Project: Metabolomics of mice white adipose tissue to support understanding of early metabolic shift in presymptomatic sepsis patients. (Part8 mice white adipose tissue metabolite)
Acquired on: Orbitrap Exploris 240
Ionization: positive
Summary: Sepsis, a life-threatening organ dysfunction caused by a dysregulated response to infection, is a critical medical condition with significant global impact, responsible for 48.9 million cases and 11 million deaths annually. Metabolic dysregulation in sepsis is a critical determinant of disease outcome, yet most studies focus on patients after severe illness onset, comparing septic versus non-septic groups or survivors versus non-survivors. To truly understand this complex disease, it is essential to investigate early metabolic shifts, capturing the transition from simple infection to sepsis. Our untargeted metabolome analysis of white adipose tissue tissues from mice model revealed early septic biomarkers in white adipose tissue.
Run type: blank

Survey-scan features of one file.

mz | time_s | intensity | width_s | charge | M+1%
246.178 | 684 | 6.7e4 | 21 | - | -
289.274 | 685 | 2.1e5 | 49 | - | -
492.364 | 685 | 9.5e4 | 10 | - | -
617.384 | 685 | 7.5e4 | 4 | - | -
747.566 | 686 | 1.2e5 | 6 | - | -
564.359 | 686 | 8.3e4 | 39 | - | -
300.290 | 686 | 8.0e4 | 5 | - | -
624.236 | 686 | 7.0e4 | 21 | - | -
183.174 | 686 | 6.8e4 | 16 | - | -
469.296 | 686 | 6.6e4 | 7 | - | -
337.932 | 686 | 6.6e4 | 9 | - | -
203.107 | 686 | 5.6e4 | 10 | - | -
481.890 | 686 | 5.4e4 | 5 | - | -
87.084 | 686 | 2.0e5 | 14 | - | -
431.777 | 686 | 7.6e4 | 27 | - | -
257.247 | 686 | 7.2e4 | 6 | - | -
88.022 | 686 | 6.9e4 | 8 | - | -
168.102 | 686 | 6.5e4 | 22 | - | -
97.101 | 686 | 6.0e4 | 24 | - | -
702.536 | 687 | 4.1e5 | 9 | 1 | 36
369.384 | 687 | 6.5e4 | 9 | - | -
154.123 | 688 | 6.4e4 | 5 | - | -
73.969 | 688 | 6.3e4 | 7 | - | -
115.039 | 689 | 1.3e5 | 27 | - | -
601.374 | 689 | 7.4e4 | 7 | - | -
119.086 | 689 | 7.4e4 | 30 | - | -
268.227 | 689 | 6.9e4 | 7 | - | -
422.804 | 689 | 4.8e4 | 7 | - | -
513.415 | 690 | 2.0e5 | 20 | - | -
481.817 | 690 | 8.6e4 | 59 | - | -
684.203 | 690 | 7.4e4 | 14 | - | -
199.133 | 690 | 7.3e4 | 60 | - | -
152.969 | 690 | 6.0e4 | 15 | - | -
647.559 | 690 | 6.0e4 | 9 | - | -
615.487 | 690 | 2.4e5 | 8 | - | -
477.301 | 690 | 8.5e4 | 14 | - | -
337.272 | 690 | 7.3e4 | 10 | - | -
187.133 | 690 | 7.3e4 | 28 | - | -
632.277 | 690 | 6.2e4 | 7 | - | -
192.008 | 691 | 7.8e4 | 24 | - | -
103.050 | 691 | 6.4e4 | 11 | - | -
719.703 | 691 | 6.4e4 | 7 | - | -
207.159 | 691 | 5.9e4 | 12 | - | -
280.264 | 691 | 5.5e4 | 6 | - | -
70.065 | 692 | 7.9e4 | 18 | - | -
503.799 | 692 | 6.9e4 | 18 | - | -
573.860 | 692 | 6.6e4 | 3 | - | -
253.143 | 692 | 6.3e4 | 14 | - | -
440.268 | 692 | 5.2e4 | 7 | - | -
470.351 | 692 | 8.4e4 | 14 | - | -
327.078 | 692 | 8.3e4 | 47 | - | -
529.332 | 692 | 6.5e4 | 12 | - | -
587.868 | 692 | 6.4e4 | 13 | - | -
326.147 | 692 | 5.3e4 | 3 | - | -
93.070 | 692 | 5.2e4 | 7 | - | -
127.112 | 693 | 8.1e4 | 13 | - | -
244.227 | 693 | 7.8e4 | 16 | - | -
448.351 | 693 | 6.0e4 | 6 | - | -
670.233 | 693 | 4.8e4 | 4 | - | -
521.773 | 694 | 8.3e4 | 37 | - | -
187.096 | 694 | 7.3e4 | 24 | - | -
359.243 | 694 | 7.1e4 | 14 | - | -
229.143 | 694 | 6.8e4 | 22 | - | -
609.881 | 694 | 6.7e4 | 18 | - | -
287.269 | 694 | 5.9e4 | 12 | - | -
213.160 | 694 | 8.5e4 | 47 | - | -
193.159 | 694 | 6.9e4 | 9 | - | -
153.127 | 694 | 6.4e4 | 18 | - | -
328.012 | 694 | 5.9e4 | 10 | - | -
207.174 | 694 | 5.7e4 | 9 | - | -
218.211 | 694 | 5.4e4 | 7 | - | -
415.211 | 695 | 7.3e4 | 39 | - | -
270.279 | 695 | 6.9e4 | 6 | - | -
716.437 | 695 | 5.8e4 | 5 | - | -
206.988 | 696 | 7.6e4 | 29 | - | -
135.102 | 696 | 7.5e4 | 19 | - | -
143.107 | 696 | 7.4e4 | 16 | - | -
532.710 | 696 | 7.2e4 | 13 | - | -
579.362 | 696 | 7.1e4 | 12 | - | -
185.154 | 696 | 6.6e4 | 51 | - | -
233.175 | 696 | 6.5e4 | 12 | - | -
160.982 | 696 | 5.4e4 | 7 | - | -
543.842 | 696 | 8.2e4 | 29 | - | -
70.073 | 696 | 8.1e4 | 39 | - | -
491.309 | 696 | 8.0e4 | 35 | - | -
548.452 | 697 | 2.3e5 | 23 | 1 | 37
300.290 | 697 | 6.9e4 | 6 | - | -
215.126 | 697 | 6.3e4 | 6 | - | -
471.796 | 697 | 5.9e4 | 9 | - | -
340.358 | 698 | 1.8e5 | 24 | - | -
483.408 | 698 | 2.1e5 | 10 | - | -
446.802 | 698 | 8.0e4 | 75 | - | -
269.211 | 698 | 6.8e4 | 30 | - | -
684.203 | 698 | 6.4e4 | 13 | - | -
135.969 | 698 | 6.1e4 | 9 | - | -
371.363 | 699 | 3.2e5 | 5 | 1 | 22
653.406 | 699 | 8.1e4 | 14 | - | -
617.385 | 699 | 7.8e4 | 10 | - | -
538.539 | 699 | 7.5e4 | 20 | - | -
184.133 | 699 | 6.9e4 | 21 | - | -
422.311 | 699 | 6.6e4 | 9 | - | -
129.048 | 699 | 5.3e4 | 6 | - | -
272.258 | 700 | 2.1e5 | 6 | - | -
237.221 | 700 | 1.6e5 | 7 | - | -
67.054 | 700 | 6.9e4 | 16 | - | -
277.214 | 700 | 1.2e5 | 5 | - | -
595.371 | 700 | 9.4e4 | 58 | - | -
404.311 | 700 | 9.2e4 | 11 | - | -
136.990 | 700 | 7.1e4 | 35 | - | -
106.086 | 700 | 6.8e4 | 4 | - | -
422.804 | 700 | 6.6e4 | 13 | - | -
89.964 | 700 | 6.4e4 | 9 | - | -
177.956 | 700 | 6.3e4 | 34 | - | -
260.194 | 700 | 5.7e4 | 10 | - | -
133.959 | 700 | 5.3e4 | 9 | - | -
319.284 | 701 | 6.3e4 | 22 | - | -
377.326 | 702 | 1.5e5 | 9 | - | -
449.360 | 702 | 1.1e5 | 37 | - | -
337.235 | 702 | 8.3e4 | 4 | - | -
448.350 | 702 | 7.4e4 | 5 | - | -
129.091 | 702 | 7.3e4 | 5 | - | -
639.398 | 702 | 7.2e4 | 6 | - | -
395.356 | 702 | 6.4e4 | 5 | - | -
747.566 | 702 | 1.1e5 | 14 | - | -
469.329 | 702 | 7.9e4 | 16 | - | -
297.242 | 702 | 7.1e4 | 11 | - | -
365.303 | 702 | 6.3e4 | 5 | - | -
111.044 | 702 | 6.3e4 | 11 | - | -
388.342 | 703 | 8.9e4 | 12 | - | -
428.381 | 703 | 7.3e4 | 21 | - | -
609.880 | 703 | 6.6e4 | 5 | - | -
522.753 | 703 | 6.4e4 | 14 | - | -
257.247 | 703 | 7.0e4 | 15 | - | -
496.421 | 703 | 6.5e4 | 12 | - | -
200.164 | 703 | 6.3e4 | 7 | - | -
113.096 | 703 | 6.0e4 | 13 | - | -
393.298 | 704 | 2.4e5 | 14 | - | -
579.362 | 704 | 7.0e4 | 10 | - | -
230.890 | 704 | 6.7e4 | 22 | - | -
225.185 | 704 | 6.4e4 | 16 | - | -
608.385 | 704 | 6.2e4 | 7 | - | -
361.222 | 704 | 5.6e4 | 9 | - | -
444.405 | 705 | 9.1e4 | 23 | - | -
135.117 | 705 | 7.5e4 | 45 | - | -
587.868 | 705 | 6.0e4 | 7 | - | -
270.316 | 705 | 1.4e5 | 5 | - | -
537.150 | 705 | 1.1e5 | 4 | - | -
402.358 | 705 | 9.0e4 | 25 | - | -
521.829 | 705 | 8.4e4 | 5 | - | -
631.392 | 705 | 6.9e4 | 5 | - | -
218.211 | 705 | 6.4e4 | 7 | - | -
88.022 | 705 | 5.8e4 | 17 | - | -
371.101 | 706 | 2.9e5 | 5 | 1 | 33
241.180 | 706 | 7.4e4 | 14 | - | -
804.489 | 706 | 7.2e4 | 8 | - | -
127.112 | 706 | 6.8e4 | 16 | - | -
647.558 | 706 | 5.4e4 | 12 | - | -
529.834 | 706 | 5.2e4 | 6 | - | -
199.126 | 707 | 7.8e4 | 113 | - | -
253.143 | 707 | 7.0e4 | 14 | - | -
114.055 | 707 | 6.6e4 | 7 | - | -
369.428 | 707 | 6.5e4 | 4 | - | -
175.036 | 707 | 5.6e4 | 9 | - | -
174.992 | 707 | 5.0e4 | 5 | - | -
427.378 | 707 | 2.6e5 | 37 | - | -
311.164 | 707 | 1.1e5 | 5 | - | -
701.410 | 707 | 9.3e4 | 110 | - | -
183.174 | 707 | 7.8e4 | 29 | - | -
481.890 | 707 | 6.8e4 | 10 | - | -
331.889 | 707 | 6.6e4 | 6 | - | -
246.178 | 707 | 6.4e4 | 7 | - | -
287.269 | 707 | 5.9e4 | 6 | - | -
394.301 | 707 | 5.3e4 | 4 | - | -
121.954 | 707 | 5.2e4 | 6 | - | -
517.778 | 708 | 9.2e4 | 160 | - | -
365.303 | 708 | 6.3e4 | 4 | - | -
454.767 | 708 | 5.9e4 | 7 | - | -
158.118 | 708 | 5.7e4 | 5 | - | -
153.127 | 709 | 8.6e4 | 5 | - | -
152.969 | 709 | 8.3e4 | 13 | - | -
774.558 | 709 | 8.0e4 | 5 | - | -
103.050 | 709 | 7.5e4 | 11 | - | -
154.123 | 709 | 6.6e4 | 18 | - | -
326.147 | 709 | 6.4e4 | 16 | - | -
422.311 | 709 | 5.9e4 | 6 | - | -
369.384 | 709 | 2.0e5 | 7 | - | -
196.126 | 709 | 7.0e4 | 9 | - | -
207.159 | 710 | 5.7e4 | 18 | - | -
143.070 | 711 | 7.6e4 | 62 | - | -
97.101 | 711 | 5.9e4 | 4 | - | -
271.206 | 711 | 1.1e5 | 16 | - | -
631.393 | 711 | 8.4e4 | 11 | - | -
684.203 | 711 | 7.4e4 | 14 | - | -
230.183 | 711 | 6.2e4 | 5 | - | -
245.051 | 711 | 5.8e4 | 3 | - | -
730.531 | 712 | 9.8e4 | 9 | - | -
359.243 | 712 | 8.2e4 | 41 | - | -
467.301 | 712 | 7.9e4 | 7 | - | -
125.032 | 712 | 7.3e4 | 11 | - | -
141.001 | 712 | 7.0e4 | 7 | - | -
679.340 | 712 | 6.8e4 | 12 | - | -
197.117 | 712 | 5.7e4 | 5 | - | -
670.233 | 712 | 5.7e4 | 14 | - | -
253.180 | 713 | 8.0e4 | 79 | - | -
253.946 | 713 | 6.8e4 | 7 | - | -
609.881 | 713 | 6.8e4 | 7 | - | -
469.296 | 713 | 8.7e4 | 29 | - | -
518.813 | 713 | 8.2e4 | 7 | - | -
268.227 | 713 | 5.6e4 | 8 | - | -
452.395 | 714 | 6.6e4 | 3 | - | -
376.819 | 714 | 5.7e4 | 4 | - | -
143.107 | 714 | 5.6e4 | 6 | - | -
514.789 | 714 | 5.3e4 | 5 | - | -
527.435 | 715 | 2.1e5 | 9 | - | -
348.275 | 715 | 9.6e4 | 5 | - | -
106.086 | 715 | 6.4e4 | 12 | - | -
716.437 | 715 | 6.0e4 | 5 | - | -
377.229 | 715 | 2.6e5 | 5 | - | -
229.143 | 715 | 6.9e4 | 19 | - | -
448.350 | 715 | 6.7e4 | 9 | - | -
331.889 | 715 | 6.0e4 | 4 | - | -
195.101 | 715 | 6.0e4 | 10 | - | -
270.279 | 716 | 1.6e5 | 6 | - | -
719.702 | 716 | 7.4e4 | 6 | - | -
148.097 | 716 | 6.1e4 | 12 | - | -
686.505 | 717 | 1.5e5 | 9 | - | -
291.195 | 717 | 8.1e4 | 143 | - | -
153.127 | 717 | 7.0e4 | 14 | - | -
142.086 | 717 | 5.4e4 | 6 | - | -
139.075 | 717 | 8.6e4 | 57 | - | -
537.463 | 717 | 8.3e4 | 20 | - | -
579.361 | 717 | 7.4e4 | 13 | - | -
481.890 | 717 | 7.0e4 | 3 | - | -
469.329 | 717 | 6.0e4 | 11 | - | -
556.442 | 717 | 5.2e4 | 5 | - | -
804.489 | 718 | 8.1e4 | 11 | - | -
89.964 | 718 | 7.2e4 | 13 | - | -
394.353 | 719 | 2.8e5 | 10 | - | -
303.253 | 719 | 6.6e4 | 5 | - | -
642.479 | 719 | 2.2e5 | 9 | - | -
322.272 | 719 | 7.1e4 | 5 | - | -
168.102 | 719 | 6.4e4 | 5 | - | -
67.054 | 719 | 6.4e4 | 4 | - | -
402.358 | 719 | 6.2e4 | 6 | - | -
93.070 | 719 | 6.0e4 | 4 | - | -
319.284 | 719 | 5.6e4 | 4 | - | -
300.290 | 720 | 3.8e5 | 6 | 1 | 19
388.394 | 720 | 2.6e5 | 7 | 1 | 35
200.165 | 720 | 7.9e4 | 16 | - | -
304.941 | 720 | 6.3e4 | 9 | - | -
470.812 | 720 | 6.1e4 | 6 | - | -
361.222 | 720 | 5.8e4 | 7 | - | -
313.177 | 720 | 5.8e4 | 11 | - | -
564.359 | 721 | 6.9e4 | 20 | - | -
365.303 | 721 | 6.8e4 | 22 | - | -
533.280 | 721 | 1.6e5 | 7 | - | -
643.482 | 721 | 8.7e4 | 7 | - | -
135.102 | 721 | 6.6e4 | 14 | - | -
160.982 | 721 | 6.5e4 | 9 | - | -
230.183 | 721 | 6.0e4 | 7 | - | -
639.397 | 721 | 5.4e4 | 5 | - | -
237.221 | 721 | 5.2e4 | 5 | - | -
239.201 | 721 | 4.7e4 | 5 | - | -
348.311 | 722 | 5.2e4 | 5 | - | -
598.453 | 723 | 2.5e5 | 9 | 1 | 29
730.531 | 723 | 8.5e4 | 3 | - | -
343.296 | 723 | 5.6e4 | 6 | - | -
422.311 | 723 | 5.6e4 | 7 | - | -
152.969 | 723 | 6.0e4 | 11 | - | -
481.890 | 723 | 5.7e4 | 5 | - | -
158.962 | 724 | 8.3e4 | 25 | - | -
253.180 | 724 | 7.7e4 | 47 | - | -
330.008 | 725 | 7.0e4 | 9 | - | -
193.159 | 725 | 6.2e4 | 8 | - | -
543.842 | 725 | 7.5e4 | 9 | - | -
608.386 | 725 | 6.0e4 | 10 | - | -
256.300 | 725 | 5.5e4 | 4 | - | -
615.455 | 725 | 5.3e4 | 9 | - | -
647.559 | 725 | 5.0e4 | 3 | - | -
554.429 | 726 | 2.5e5 | 9 | 1 | 34
127.112 | 726 | 7.5e4 | 5 | - | -
97.101 | 726 | 7.4e4 | 26 | - | -
587.868 | 726 | 7.0e4 | 23 | - | -
282.204 | 726 | 7.0e4 | 13 | - | -
318.264 | 726 | 6.3e4 | 5 | - | -
114.066 | 726 | 5.8e4 | 7 | - | -
746.563 | 727 | 9.6e4 | 5 | - | -
653.407 | 727 | 8.5e4 | 16 | - | -
529.332 | 727 | 8.2e4 | 23 | - | -
284.267 | 727 | 6.0e4 | 3 | - | -
786.601 | 727 | 4.9e4 | 7 | - | -
388.342 | 727 | 1.5e5 | 7 | - | -
267.268 | 727 | 7.7e4 | 28 | - | -
135.969 | 727 | 5.1e4 | 10 | - | -
434.852 | 728 | 6.3e4 | 24 | - | -
719.704 | 728 | 8.7e4 | 12 | - | -
624.236 | 728 | 7.1e4 | 30 | - | -
514.790 | 728 | 6.3e4 | 11 | - | -
774.557 | 729 | 5.7e4 | 5 | - | -
168.102 | 729 | 5.4e4 | 3 | - | -
510.400 | 730 | 2.1e5 | 10 | 1 | 33
702.536 | 730 | 1.6e5 | 6 | - | -
617.385 | 730 | 5.8e4 | 9 | - | -
181.987 | 730 | 5.6e4 | 9 | - | -
121.954 | 730 | 5.6e4 | 5 | - | -
521.829 | 730 | 7.5e4 | 21 | - | -
150.112 | 730 | 6.8e4 | 36 | - | -
187.133 | 731 | 7.7e4 | 24 | - | -
253.142 | 731 | 7.7e4 | 24 | - | -
511.327 | 731 | 6.5e4 | 4 | - | -
658.510 | 732 | 1.9e5 | 7 | - | -
294.219 | 732 | 7.1e4 | 3 | - | -
538.539 | 732 | 6.5e4 | 32 | - | -
288.290 | 732 | 5.9e4 | 5 | - | -
267.230 | 732 | 1.1e5 | 15 | - | -
477.301 | 732 | 1.0e5 | 13 | - | -
163.075 | 732 | 9.3e4 | 106 | - | -
197.154 | 732 | 7.6e4 | 5 | - | -
532.710 | 732 | 7.6e4 | 33 | - | -
85.101 | 732 | 6.8e4 | 15 | - | -
319.284 | 732 | 5.9e4 | 11 | - | -
599.456 | 732 | 5.9e4 | 5 | - | -
114.055 | 732 | 5.4e4 | 8 | - | -
344.316 | 733 | 1.6e5 | 6 | - | -
730.531 | 733 | 8.0e4 | 5 | - | -
135.102 | 733 | 6.8e4 | 9 | - | -
496.421 | 733 | 6.5e4 | 20 | - | -
156.102 | 733 | 6.4e4 | 5 | - | -
466.374 | 734 | 1.6e5 | 11 | - | -
213.185 | 734 | 8.2e4 | 35 | - | -
760.463 | 734 | 7.4e4 | 35 | - | -
331.889 | 734 | 6.8e4 | 11 | - | -
196.126 | 734 | 6.2e4 | 7 | - | -
522.754 | 734 | 5.8e4 | 3 | - | -
614.484 | 734 | 2.2e5 | 7 | 1 | 42
415.211 | 734 | 8.3e4 | 48 | - | -
70.073 | 734 | 7.4e4 | 53 | - | -
503.799 | 734 | 7.2e4 | 19 | - | -
326.147 | 734 | 7.0e4 | 13 | - | -
448.350 | 734 | 4.6e4 | 6 | - | -
106.086 | 735 | 6.7e4 | 18 | - | -
141.001 | 735 | 5.9e4 | 5 | - | -
119.086 | 735 | 5.6e4 | 9 | - | -
297.279 | 736 | 1.6e5 | 9 | - | -
190.988 | 736 | 8.2e4 | 53 | - | -
187.096 | 736 | 7.0e4 | 26 | - | -
154.123 | 736 | 5.7e4 | 4 | - | -
285.206 | 736 | 5.7e4 | 10 | - | -
514.789 | 736 | 5.1e4 | 3 | - | -
337.272 | 736 | 1.1e5 | 39 | - | -
287.258 | 736 | 7.6e4 | 10 | - | -
347.125 | 736 | 6.5e4 | 5 | - | -
632.277 | 736 | 6.5e4 | 35 | - | -
207.159 | 736 | 6.4e4 | 5 | - | -
303.289 | 736 | 6.3e4 | 7 | - | -
804.488 | 736 | 5.8e4 | 5 | - | -
469.296 | 737 | 8.2e4 | 20 | - | -
89.964 | 737 | 7.0e4 | 39 | - | -
380.301 | 737 | 6.5e4 | 13 | - | -
304.905 | 737 | 4.8e4 | 4 | - | -
570.458 | 738 | 2.3e5 | 7 | 1 | 41
153.127 | 738 | 7.5e4 | 40 | - | -
230.890 | 738 | 6.7e4 | 27 | - | -
233.175 | 738 | 5.6e4 | 6 | - | -
355.287 | 738 | 5.3e4 | 6 | - | -
642.479 | 738 | 1.8e5 | 7 | - | -
229.143 | 738 | 7.5e4 | 22 | - | -
202.144 | 738 | 5.8e4 | 11 | - | -
114.066 | 738 | 5.3e4 | 6 | - | -
163.112 | 738 | 5.0e4 | 16 | - | -
328.011 | 738 | 5.0e4 | 4 | - | -
526.431 | 739 | 2.7e5 | 8 | 1 | 28
309.240 | 739 | 9.4e4 | 28 | - | -
387.214 | 739 | 9.4e4 | 199 | - | -
287.149 | 739 | 8.1e4 | 69 | - | -
127.112 | 739 | 7.8e4 | 51 | - | -
268.227 | 739 | 5.8e4 | 4 | - | -
103.050 | 740 | 7.6e4 | 20 | - | -
609.881 | 740 | 7.5e4 | 5 | - | -
518.812 | 740 | 7.0e4 | 11 | - | -
197.117 | 740 | 6.9e4 | 35 | - | -
288.290 | 740 | 6.9e4 | 19 | - | -
579.361 | 740 | 6.6e4 | 11 | - | -
684.204 | 740 | 5.6e4 | 5 | - | -
85.101 | 740 | 7.5e4 | 132 | - | -
253.946 | 740 | 6.6e4 | 22 | - | -
73.969 | 740 | 6.5e4 | 8 | - | -
643.482 | 740 | 6.5e4 | 5 | - | -
422.311 | 740 | 6.3e4 | 11 | - | -
414.430 | 740 | 5.4e4 | 6 | - | -
70.065 | 741 | 7.9e4 | 71 | - | -
549.455 | 741 | 6.3e4 | 7 | - | -
192.008 | 741 | 5.9e4 | 11 | - | -
154.123 | 741 | 5.5e4 | 5 | - | -
152.969 | 741 | 5.3e4 | 9 | - | -
114.055 | 741 | 5.3e4 | 5 | - | -
474.415 | 742 | 1.0e5 | 32 | - | -
422.348 | 742 | 8.7e4 | 14 | - | -
440.382 | 742 | 8.5e4 | 15 | - | -
495.345 | 742 | 6.7e4 | 8 | - | -
